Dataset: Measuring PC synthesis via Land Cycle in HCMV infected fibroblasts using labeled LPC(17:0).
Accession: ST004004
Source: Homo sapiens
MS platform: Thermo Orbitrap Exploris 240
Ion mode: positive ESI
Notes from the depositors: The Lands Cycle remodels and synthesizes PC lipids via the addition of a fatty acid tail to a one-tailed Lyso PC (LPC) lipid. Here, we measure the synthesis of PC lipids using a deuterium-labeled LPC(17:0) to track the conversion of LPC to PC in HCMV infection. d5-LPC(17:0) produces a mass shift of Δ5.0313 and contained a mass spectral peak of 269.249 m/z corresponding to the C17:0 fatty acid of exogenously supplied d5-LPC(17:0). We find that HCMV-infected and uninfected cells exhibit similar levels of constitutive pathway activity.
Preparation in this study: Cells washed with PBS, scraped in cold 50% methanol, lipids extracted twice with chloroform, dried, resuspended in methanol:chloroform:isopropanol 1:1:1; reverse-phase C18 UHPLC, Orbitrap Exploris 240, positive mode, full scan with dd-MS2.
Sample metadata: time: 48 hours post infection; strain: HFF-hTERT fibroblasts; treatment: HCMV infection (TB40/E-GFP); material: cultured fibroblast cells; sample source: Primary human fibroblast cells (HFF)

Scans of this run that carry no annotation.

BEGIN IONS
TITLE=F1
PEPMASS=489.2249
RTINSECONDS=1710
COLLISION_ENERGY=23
489.2251 100
400.9844 10
202.0306 8
164.8605 8
136.9928 7
483.3434 7
419.7082 7
END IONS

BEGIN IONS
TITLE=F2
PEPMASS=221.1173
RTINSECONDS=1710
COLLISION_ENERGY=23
221.1171 100
90.9768 24
138.0900 7
66.9435 7
END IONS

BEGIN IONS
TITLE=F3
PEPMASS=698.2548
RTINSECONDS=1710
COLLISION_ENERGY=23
228.9716 100
202.0894 63
673.9460 37
696.2457 36
481.9295 35
230.1021 34
151.9883 33
110.1244 33
653.0791 31
228.1757 30
END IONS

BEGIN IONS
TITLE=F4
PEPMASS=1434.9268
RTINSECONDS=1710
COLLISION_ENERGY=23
573.7194 100
461.6046 88
307.5523 82
368.3221 79
END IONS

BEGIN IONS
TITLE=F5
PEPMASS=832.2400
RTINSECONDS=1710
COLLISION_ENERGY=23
355.0692 100
299.0610 25
221.0848 16
429.0897 13
415.0360 12
281.0514 10
239.0957 10
359.0289 9
577.1259 8
149.0451 7
170.9003 7
371.3375 7
706.9348 7
143.1324 6
167.9461 6
END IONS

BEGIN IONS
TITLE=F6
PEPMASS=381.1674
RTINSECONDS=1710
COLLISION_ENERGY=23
381.1670 100
202.0894 12
228.9632 7
89.0610 6
272.2692 6
65.9173 6
53.9283 6
93.0598 5
115.8635 5
95.0331 5
END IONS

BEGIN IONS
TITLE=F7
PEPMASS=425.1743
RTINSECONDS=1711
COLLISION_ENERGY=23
228.9657 100
425.1740 90
202.0895 30
238.8305 19
END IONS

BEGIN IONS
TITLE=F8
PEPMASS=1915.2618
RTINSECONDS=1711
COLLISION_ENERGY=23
614.1182 100
966.4730 97
1820.6412 96
316.9787 95
1874.7853 94
228.9597 93
211.3021 91
305.1668 88
639.1374 85
1090.3334 83
191.3872 80
179.6185 80
539.6805 78
233.4232 77
255.2617 76
193.1899 76
160.8339 74
END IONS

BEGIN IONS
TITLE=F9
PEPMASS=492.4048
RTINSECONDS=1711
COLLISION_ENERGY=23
147.0576 100
169.0215 98
356.3706 97
228.2450 96
192.0731 94
278.1690 84
193.2094 83
END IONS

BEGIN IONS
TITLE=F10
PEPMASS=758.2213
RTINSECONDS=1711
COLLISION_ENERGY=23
299.0616 100
503.1071 63
429.0881 54
355.0695 51
415.0362 46
359.0286 41
281.0510 36
239.0954 21
221.0844 18
149.0451 16
228.9649 12
225.0432 11
341.0182 11
202.0893 11
167.0558 9
243.2127 6
758.2166 6
124.9052 5
495.3443 5
616.6318 5
238.1992 5
156.1636 5
193.8206 5
END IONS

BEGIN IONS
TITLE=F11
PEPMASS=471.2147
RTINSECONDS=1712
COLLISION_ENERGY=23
471.2156 100
256.1550 25
443.2148 25
55.0025 24
END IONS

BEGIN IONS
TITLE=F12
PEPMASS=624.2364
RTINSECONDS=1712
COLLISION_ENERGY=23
71.6094 100
178.7369 84
97.7686 84
100.0314 79
156.7406 78
122.8708 78
241.6295 78
75.1710 78
93.3690 74
576.9572 73
149.7072 71
297.5267 70
110.2469 69
67.6160 69
113.7729 65
328.5912 64
END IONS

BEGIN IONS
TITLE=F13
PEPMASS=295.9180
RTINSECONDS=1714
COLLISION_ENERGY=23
114.0386 100
114.0627 95
189.9881 90
78.8900 82
150.9117 80
66.9135 78
END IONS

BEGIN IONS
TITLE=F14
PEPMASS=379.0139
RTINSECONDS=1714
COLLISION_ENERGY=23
82.6691 100
201.1302 87
57.6746 85
101.3047 72
50.3340 71
152.7538 68
64.9585 68
END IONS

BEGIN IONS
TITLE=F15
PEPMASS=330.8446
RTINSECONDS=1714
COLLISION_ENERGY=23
158.2991 100
88.9778 93
77.4723 89
119.3096 88
266.3779 86
94.2418 84
74.8652 83
54.0465 83
69.5791 83
113.6963 81
98.0363 78
END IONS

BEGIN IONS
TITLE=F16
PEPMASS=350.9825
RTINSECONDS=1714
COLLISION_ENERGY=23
89.8891 100
241.7850 99
82.9424 87
175.1460 84
END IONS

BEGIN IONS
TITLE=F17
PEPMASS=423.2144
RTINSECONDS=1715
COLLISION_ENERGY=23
423.2140 100
140.9930 10
386.0134 9
160.9678 9
72.0459 8
92.9324 8
END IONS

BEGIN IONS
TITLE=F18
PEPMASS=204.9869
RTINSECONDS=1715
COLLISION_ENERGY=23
204.9870 100
88.9783 15
92.9763 10
END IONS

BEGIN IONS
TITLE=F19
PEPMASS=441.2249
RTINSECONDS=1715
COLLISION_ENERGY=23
441.2246 100
418.3740 4
240.2410 4
57.9953 4
61.0865 4
151.0836 3
157.1859 3
108.1318 3
181.8414 3
165.0304 3
END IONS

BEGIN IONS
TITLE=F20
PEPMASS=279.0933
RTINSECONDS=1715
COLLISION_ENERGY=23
279.0930 100
59.8911 6
70.9498 6
111.0441 6
END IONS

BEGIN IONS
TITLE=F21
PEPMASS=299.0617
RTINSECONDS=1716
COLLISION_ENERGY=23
225.1280 100
235.8304 60
60.0588 55
278.2272 55
250.9300 55
124.9125 52
END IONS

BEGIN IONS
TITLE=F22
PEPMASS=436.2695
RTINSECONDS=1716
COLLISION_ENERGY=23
228.9650 100
419.3028 85
123.9609 83
197.1516 80
338.7780 76
350.4120 76
73.0434 74
END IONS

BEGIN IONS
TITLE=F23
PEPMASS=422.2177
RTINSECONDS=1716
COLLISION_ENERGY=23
88.9784 100
231.0068 77
192.8437 77
259.2032 72
352.3018 68
89.0610 67
194.1940 66
135.0187 65
103.0745 59
END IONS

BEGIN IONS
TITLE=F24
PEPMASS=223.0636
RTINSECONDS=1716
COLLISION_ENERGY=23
223.0632 100
198.0948 18
106.0028 18
52.0184 17
END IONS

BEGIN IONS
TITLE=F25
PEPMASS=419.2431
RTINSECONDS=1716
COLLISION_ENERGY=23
311.9609 100
409.3172 95
333.8610 89
274.8794 86
230.0007 81
274.0241 76
219.1783 76
END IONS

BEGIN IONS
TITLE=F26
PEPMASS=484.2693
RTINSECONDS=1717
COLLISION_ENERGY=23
228.9705 100
484.2761 81
437.1827 60
154.1703 58
194.0211 55
102.1363 55
END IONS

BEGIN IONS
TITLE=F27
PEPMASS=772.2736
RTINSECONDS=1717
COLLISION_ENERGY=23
540.4086 100
80.9476 98
240.1955 91
99.1137 82
319.1135 82
120.8762 82
393.4719 76
END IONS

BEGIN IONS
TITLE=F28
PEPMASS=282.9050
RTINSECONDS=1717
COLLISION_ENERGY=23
107.0012 100
256.1622 87
211.8541 87
198.9030 85
END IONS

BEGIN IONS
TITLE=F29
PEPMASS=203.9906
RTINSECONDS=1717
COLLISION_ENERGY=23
203.9907 100
202.0779 95
172.9338 17
80.9964 17
128.9845 17
57.8980 16
105.1457 16
130.1655 15
125.9568 14
END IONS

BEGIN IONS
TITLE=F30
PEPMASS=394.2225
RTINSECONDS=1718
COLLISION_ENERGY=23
202.0775 100
204.7676 21
84.8816 20
92.0863 19
75.9094 19
69.9738 19
56.9380 19
END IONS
